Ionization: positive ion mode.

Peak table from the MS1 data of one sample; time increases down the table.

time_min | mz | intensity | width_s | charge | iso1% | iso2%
5.89 | 141.957 | 4.7e1 | 5 | - | - | -
5.89 | 111.982 | 2.2e1 | 11 | - | - | -
5.91 | 775.210 | 2.4e1 | 3 | - | - | -
5.93 | 237.956 | 5.2e1 | 5 | - | - | -
5.93 | 233.985 | 2.6e1 | 4 | - | - | -
5.93 | 121.029 | 2.5e1 | 4 | - | - | -
5.93 | 138.981 | 7.1e0 | 3 | - | - | -
5.94 | 169.980 | 1.5e1 | 6 | - | - | -
5.94 | 1048.062 | 1.5e1 | 5 | - | - | -
5.95 | 156.968 | 1.2e1 | 3 | - | - | -
5.95 | 1281.904 | 8.1e0 | 4 | - | - | -
5.96 | 340.135 | 2.4e1 | 3 | - | - | -
5.97 | 128.951 | 5.0e1 | 4 | - | - | -
5.97 | 186.955 | 4.3e1 | 5 | - | - | -
5.97 | 139.989 | 1.6e1 | 3 | - | - | -
5.97 | 100.508 | 1.6e1 | 18 | - | - | -
5.98 | 158.005 | 2.9e1 | 25 | - | - | -
5.98 | 143.959 | 1.0e1 | 3 | - | - | -
5.98 | 117.929 | 7.1e0 | 5 | - | - | -
6.00 | 112.961 | 2.1e1 | 3 | - | - | -
6.01 | 145.928 | 1.8e1 | 5 | - | - | -
6.01 | 111.518 | 1.3e1 | 3 | - | - | -
6.02 | 117.937 | 1.0e1 | 5 | - | - | -
6.03 | 114.967 | 1.1e1 | 5 | - | - | -
6.03 | 126.960 | 7.1e0 | 4 | - | - | -
6.04 | 102.017 | 1.9e1 | 7 | - | - | -
6.05 | 165.992 | 6.1e0 | 6 | - | - | -
6.05 | 169.976 | 1.7e1 | 6 | - | - | -
6.06 | 631.164 | 2.7e1 | 4 | - | - | -
6.06 | 159.962 | 1.4e1 | 3 | - | - | -
6.07 | 199.986 | 9.1e0 | 4 | - | - | -
6.09 | 154.988 | 1.7e1 | 7 | - | - | -
6.09 | 777.237 | 7.1e0 | 4 | - | - | -
6.09 | 142.963 | 6.1e0 | 5 | - | - | -
6.10 | 102.014 | 1.3e1 | 8 | - | - | -
6.11 | 139.988 | 1.9e1 | 12 | - | - | -
6.11 | 112.961 | 1.8e1 | 5 | - | - | -
6.12 | 186.958 | 5.0e1 | 12 | - | - | -
6.12 | 145.934 | 1.6e1 | 5 | - | - | -
6.13 | 111.986 | 2.4e1 | 8 | - | - | -
6.14 | 154.986 | 2.2e1 | 3 | - | - | -
6.15 | 115.965 | 2.2e1 | 27 | - | - | -
6.15 | 126.963 | 9.1e0 | 7 | - | - | -
6.16 | 169.975 | 1.4e1 | 4 | - | - | -
6.16 | 111.521 | 1.1e1 | 5 | - | - | -
6.16 | 139.984 | 1.6e1 | 5 | - | - | -
6.18 | 143.048 | 9.1e0 | 7 | - | - | -
6.19 | 145.931 | 2.4e1 | 3 | - | - | -
6.21 | 241.880 | 1.0e1 | 6 | - | - | -
6.21 | 821.204 | 8.8e0 | 2 | - | - | -
6.22 | 114.970 | 1.2e1 | 6 | - | - | -
6.22 | 186.956 | 4.5e1 | 6 | - | - | -
6.23 | 102.011 | 1.5e1 | 8 | - | - | -
6.23 | 112.962 | 1.5e1 | 9 | - | - | -
6.23 | 156.965 | 1.4e1 | 4 | - | - | -
6.25 | 159.967 | 1.8e1 | 8 | - | - | -
6.26 | 110.019 | 2.5e1 | 16 | - | - | -
6.27 | 112.518 | 8.1e0 | 6 | - | - | -
6.28 | 143.955 | 8.1e0 | 4 | - | - | -
6.30 | 331.081 | 2.8e1 | 2 | - | - | -
6.32 | 145.934 | 1.6e1 | 3 | - | - | -
6.33 | 111.983 | 3.1e1 | 6 | - | - | -
6.33 | 161.132 | 1.7e1 | 4 | - | - | -
6.33 | 149.955 | 8.1e0 | 8 | - | - | -
6.33 | 481.316 | 4.6e1 | 3 | - | - | -
6.33 | 130.009 | 1.9e1 | 4 | - | - | -
6.33 | 643.379 | 1.8e1 | 3 | - | - | -
6.34 | 100.510 | 1.2e1 | 4 | - | - | -
6.38 | 110.016 | 2.5e1 | 4 | - | - | -
6.38 | 182.977 | 1.8e1 | 3 | - | - | -
6.38 | 111.521 | 1.2e1 | 9 | - | - | -
6.38 | 475.122 | 1.1e1 | 3 | - | - | -
6.38 | 442.266 | 6.1e0 | 4 | - | - | -
6.40 | 186.956 | 5.2e1 | 6 | - | - | -
6.40 | 141.961 | 4.8e1 | 17 | - | - | -
6.40 | 236.944 | 8.1e0 | 4 | - | - | -
6.41 | 802.227 | 4.3e1 | 3 | - | - | -
6.41 | 824.299 | 4.1e1 | 2 | - | - | -
6.41 | 158.003 | 2.4e1 | 4 | - | - | -
6.41 | 925.206 | 6.9e0 | 5 | - | - | -
6.42 | 547.284 | 4.2e1 | 4 | 1 | 34 | -
6.42 | 418.081 | 1.5e1 | 4 | - | - | -
6.42 | 743.197 | 1.4e1 | 4 | - | - | -
6.42 | 521.279 | 1.2e1 | 4 | - | - | -
6.43 | 556.161 | 3.6e1 | 4 | - | - | -
6.43 | 177.054 | 2.6e1 | 5 | - | - | -
6.43 | 760.205 | 2.1e1 | 4 | - | - | -
6.43 | 130.005 | 1.6e1 | 6 | - | - | -
6.43 | 299.240 | 1.2e1 | 3 | - | - | -
6.44 | 100.507 | 1.5e1 | 4 | - | - | -
6.44 | 303.884 | 1.1e1 | 5 | - | - | -
6.44 | 169.981 | 2.8e1 | 7 | - | - | -
6.46 | 110.017 | 1.6e1 | 3 | - | - | -
6.48 | 130.008 | 1.6e1 | 7 | - | - | -
6.48 | 241.887 | 1.5e1 | 6 | - | - | -
6.49 | 111.983 | 3.1e1 | 10 | - | - | -
6.50 | 115.965 | 2.2e1 | 7 | - | - | -
6.50 | 143.966 | 9.1e0 | 3 | - | - | -
6.52 | 156.994 | 7.1e0 | 4 | - | - | -
6.53 | 761.236 | 1.0e1 | 5 | - | - | -
6.54 | 184.983 | 1.6e1 | 3 | - | - | -
6.54 | 100.012 | 6.1e0 | 11 | - | - | -
6.55 | 100.509 | 2.0e1 | 10 | - | - | -
6.55 | 112.960 | 1.9e1 | 4 | - | - | -
6.57 | 147.967 | 8.1e0 | 4 | - | - | -
6.58 | 145.931 | 1.7e1 | 8 | - | - | -
6.58 | 149.959 | 9.9e0 | 4 | - | - | -
6.59 | 158.002 | 3.3e1 | 14 | - | - | -
6.59 | 169.984 | 1.6e1 | 5 | - | - | -
6.59 | 159.961 | 1.3e1 | 4 | - | - | -
6.60 | 154.993 | 1.9e1 | 5 | - | - | -
6.60 | 117.954 | 7.1e0 | 5 | - | - | -
6.60 | 129.956 | 6.1e0 | 4 | - | - | -
6.60 | 114.971 | 1.5e1 | 6 | - | - | -
6.61 | 549.302 | 5.2e1 | 3 | - | - | -
6.61 | 143.039 | 7.1e0 | 5 | - | - | -
6.62 | 567.301 | 2.3e1 | 5 | - | - | -
6.62 | 711.356 | 9.1e0 | 3 | - | - | -
6.63 | 141.962 | 4.9e1 | 14 | 1 | 16 | -
6.63 | 315.230 | 3.3e1 | 3 | - | - | -
6.63 | 800.287 | 2.7e1 | 4 | - | - | -
6.64 | 159.970 | 2.2e1 | 5 | - | - | -
6.64 | 130.011 | 1.8e1 | 6 | - | - | -
6.64 | 126.959 | 1.0e1 | 5 | - | - | -
6.66 | 171.994 | 1.8e1 | 7 | - | - | -
6.66 | 139.987 | 1.5e1 | 14 | - | - | -
6.68 | 275.902 | 6.1e0 | 3 | - | - | -
6.69 | 549.318 | 8.1e0 | 3 | - | - | -
6.70 | 115.966 | 2.5e1 | 22 | - | - | -
6.72 | 111.986 | 3.0e1 | 19 | - | - | -
6.75 | 112.956 | 1.4e1 | 7 | - | - | -
6.77 | 821.220 | 1.4e1 | 4 | - | - | -
6.78 | 143.956 | 1.0e1 | 4 | - | - | -
6.79 | 130.009 | 1.4e1 | 5 | - | - | -
6.80 | 169.977 | 1.7e1 | 4 | - | - | -
6.80 | 241.884 | 1.6e1 | 5 | - | - | -
6.80 | 117.956 | 1.0e1 | 4 | - | - | -
6.83 | 303.883 | 9.8e0 | 4 | - | - | -
6.84 | 110.016 | 2.2e1 | 4 | - | - | -
6.86 | 158.004 | 2.8e1 | 4 | - | - | -
6.87 | 111.518 | 1.1e1 | 9 | - | - | -
6.87 | 139.986 | 1.5e1 | 9 | - | - | -
6.88 | 112.016 | 4.3e1 | 42 | - | - | -
6.88 | 100.510 | 1.9e1 | 10 | - | - | -
6.88 | 184.983 | 1.1e1 | 5 | - | - | -
6.88 | 131.970 | 9.1e0 | 5 | - | - | -
6.89 | 141.963 | 5.1e1 | 3 | - | - | -
6.94 | 258.886 | 1.0e1 | 4 | - | - | -
6.94 | 112.518 | 8.1e0 | 4 | - | - | -
6.95 | 159.967 | 1.7e1 | 12 | - | - | -
6.95 | 142.969 | 1.0e1 | 6 | - | - | -
6.96 | 111.982 | 2.6e1 | 9 | - | - | -
6.97 | 111.522 | 1.4e1 | 7 | - | - | -
6.98 | 159.961 | 1.6e1 | 5 | - | - | -
6.98 | 563.279 | 9.1e0 | 5 | - | - | -
6.99 | 791.218 | 1.0e1 | 4 | - | - | -
7.02 | 141.963 | 4.4e1 | 5 | - | - | -
7.03 | 130.007 | 1.8e1 | 8 | - | - | -
7.04 | 158.009 | 2.9e1 | 4 | - | - | -
7.04 | 114.977 | 9.1e0 | 6 | - | - | -
7.06 | 112.517 | 9.1e0 | 3 | - | - | -
7.07 | 171.993 | 1.6e1 | 3 | - | - | -
7.07 | 156.972 | 1.5e1 | 7 | - | - | -
7.08 | 100.507 | 1.7e1 | 13 | - | - | -
7.08 | 102.014 | 1.2e1 | 2 | - | - | -
7.09 | 199.989 | 8.1e0 | 4 | - | - | -
7.09 | 111.981 | 2.2e1 | 6 | - | - | -
7.09 | 139.024 | 1.1e1 | 4 | - | - | -
7.10 | 714.077 | 2.2e1 | 3 | - | - | -
7.11 | 330.067 | 2.6e1 | 6 | - | - | -
7.11 | 430.009 | 2.5e1 | 4 | - | - | -
7.11 | 426.017 | 9.6e0 | 3 | - | - | -
7.12 | 159.963 | 1.2e1 | 5 | - | - | -
7.12 | 111.519 | 1.1e1 | 6 | - | - | -
7.13 | 154.994 | 1.9e1 | 5 | - | - | -
7.13 | 241.882 | 1.3e1 | 6 | - | - | -
7.15 | 125.091 | 1.4e1 | 4 | - | - | -
7.16 | 213.149 | 4.8e1 | 4 | - | - | -
7.16 | 177.129 | 4.3e1 | 4 | - | - | -
7.16 | 374.291 | 3.2e1 | 4 | - | - | -
7.16 | 133.104 | 2.9e1 | 3 | - | - | -
7.16 | 135.117 | 2.6e1 | 4 | - | - | -
7.16 | 706.369 | 1.6e1 | 4 | - | - | -
7.16 | 693.356 | 1.5e1 | 3 | - | - | -
7.16 | 139.995 | 1.3e1 | 4 | - | - | -
7.17 | 487.344 | 3.7e1 | 3 | - | - | -
7.17 | 1091.496 | 3.5e1 | 3 | - | - | -
7.17 | 159.968 | 1.4e1 | 9 | - | - | -
7.17 | 712.912 | 1.0e1 | 4 | - | - | -
7.17 | 399.198 | 9.1e0 | 3 | - | - | -
7.17 | 111.522 | 9.1e0 | 5 | - | - | -
7.18 | 346.261 | 3.2e1 | 5 | - | - | -
7.18 | 223.130 | 1.4e1 | 2 | - | - | -
7.18 | 107.083 | 1.0e1 | 4 | - | - | -
7.20 | 111.519 | 1.3e1 | 6 | - | - | -
7.21 | 558.163 | 2.0e1 | 2 | - | - | -
7.21 | 169.975 | 1.7e1 | 5 | - | - | -
7.24 | 186.955 | 4.3e1 | 5 | - | - | -
7.24 | 297.223 | 2.4e1 | 3 | - | - | -
7.24 | 117.931 | 1.2e1 | 2 | - | - | -
